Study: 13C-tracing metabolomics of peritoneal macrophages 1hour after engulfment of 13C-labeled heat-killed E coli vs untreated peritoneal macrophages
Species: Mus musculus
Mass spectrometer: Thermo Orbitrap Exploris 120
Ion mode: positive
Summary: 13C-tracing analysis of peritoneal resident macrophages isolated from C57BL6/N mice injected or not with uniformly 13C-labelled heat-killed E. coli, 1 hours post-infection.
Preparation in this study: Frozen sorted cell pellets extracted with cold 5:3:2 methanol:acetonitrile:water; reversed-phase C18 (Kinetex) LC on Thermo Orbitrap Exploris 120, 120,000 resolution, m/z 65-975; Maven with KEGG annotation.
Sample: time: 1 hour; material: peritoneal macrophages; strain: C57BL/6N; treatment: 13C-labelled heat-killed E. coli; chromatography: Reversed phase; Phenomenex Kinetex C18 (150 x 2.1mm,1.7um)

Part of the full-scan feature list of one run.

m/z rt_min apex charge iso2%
186.981 1.97 1.8e5 - -
280.263 1.97 1.8e5 - -
244.137 1.97 1.7e5 - -
219.195 1.97 1.3e5 - -
369.225 1.97 1.2e5 - -
141.983 1.97 1.1e5 - -
339.289 1.97 1.0e5 - -
311.222 1.97 1.0e5 - -
401.761 1.97 9.3e4 - -
153.993 1.97 8.3e4 - -
762.528 1.97 3.1e5 1 -
788.543 1.97 2.8e5 1 -
184.073 1.97 1.9e5 - -
213.110 1.97 1.9e5 - -
197.154 1.97 1.8e5 - -
215.164 1.97 1.5e5 - -
813.547 1.97 1.1e5 - -
435.306 1.97 8.0e4 - -
239.164 1.97 7.7e4 - -
132.035 1.97 7.5e4 - -
184.485 1.97 7.2e4 - -
228.269 1.97 8.5e5 1 -
726.561 1.97 2.8e5 - -
207.018 1.97 1.8e5 - -
408.258 1.97 1.5e5 - -
263.125 1.97 1.3e5 - -
420.764 1.97 1.2e5 - -
153.127 1.97 9.5e4 - -
193.120 1.97 7.5e4 - -
334.186 1.97 6.4e4 - -
530.324 1.97 6.0e4 - -
394.295 1.98 2.5e5 - -
113.017 1.98 2.3e5 - -
214.180 1.98 1.9e5 - -
381.188 1.98 1.2e5 - -
74.060 1.98 1.1e5 - -
316.285 1.98 1.0e5 - -
394.242 1.98 1.0e5 - -
179.143 1.98 8.0e4 - -
414.321 1.98 7.8e4 - -
173.154 1.98 7.4e4 - -
349.199 1.98 6.2e4 - -
249.162 1.98 1.0e6 1 -
370.295 1.98 6.8e5 1 -
227.164 1.98 5.7e5 1 -
407.346 1.98 5.2e5 2 -
365.277 1.98 4.9e5 1 -
398.340 1.98 4.4e5 2 -
352.793 1.98 3.7e5 - -
132.531 1.98 2.4e5 - -
583.325 1.98 2.4e5 - -
371.316 1.98 2.0e5 - -
451.194 1.98 1.8e5 - -
442.338 1.98 1.8e5 - -
838.560 1.98 1.7e5 1 -
240.232 1.98 1.7e5 - -
286.274 1.98 1.2e5 - -
425.311 1.98 1.0e5 - -
311.146 1.98 9.9e4 - -
125.096 1.98 8.9e4 - -
236.162 1.98 7.8e4 - -
366.307 1.98 7.1e4 - -
346.259 1.98 6.1e4 - -
810.527 1.98 6.0e4 - -
357.246 1.98 5.8e4 - -
163.112 1.99 5.4e5 1 -
340.230 1.99 5.0e5 1 -
270.279 1.99 3.0e5 - -
209.154 1.99 2.9e5 - -
186.131 1.99 2.6e5 - -
678.471 1.99 1.7e5 1 -
78.287 1.99 1.7e5 - -
447.293 1.99 1.6e5 - -
719.628 1.99 1.5e5 - -
446.238 1.99 1.2e5 - -
401.266 1.99 1.2e5 - -
623.317 1.99 1.1e5 - -
675.544 1.99 8.8e4 - -
317.196 1.99 7.7e4 - -
394.338 1.99 7.6e4 - -
338.267 1.99 7.3e4 - -
209.013 1.99 7.3e4 - -
391.333 1.99 6.8e4 - -
689.560 1.99 6.8e4 - -
625.520 1.99 6.6e4 - -
299.110 1.99 9.0e5 1 -
302.305 1.99 8.0e5 - -
78.175 1.99 4.3e5 - -
601.335 1.99 1.7e5 - -
318.300 1.99 1.3e5 - -
454.293 1.99 1.1e5 - -
339.178 1.99 1.1e5 - -
211.133 1.99 1.0e5 - -
341.251 1.99 6.9e4 - -
885.549 1.99 6.8e4 - -
748.528 1.99 6.4e4 - -
213.600 2.00 3.7e5 2 -
130.533 2.00 3.4e5 - -
277.128 2.00 2.9e5 - -
277.216 2.00 2.3e5 - -
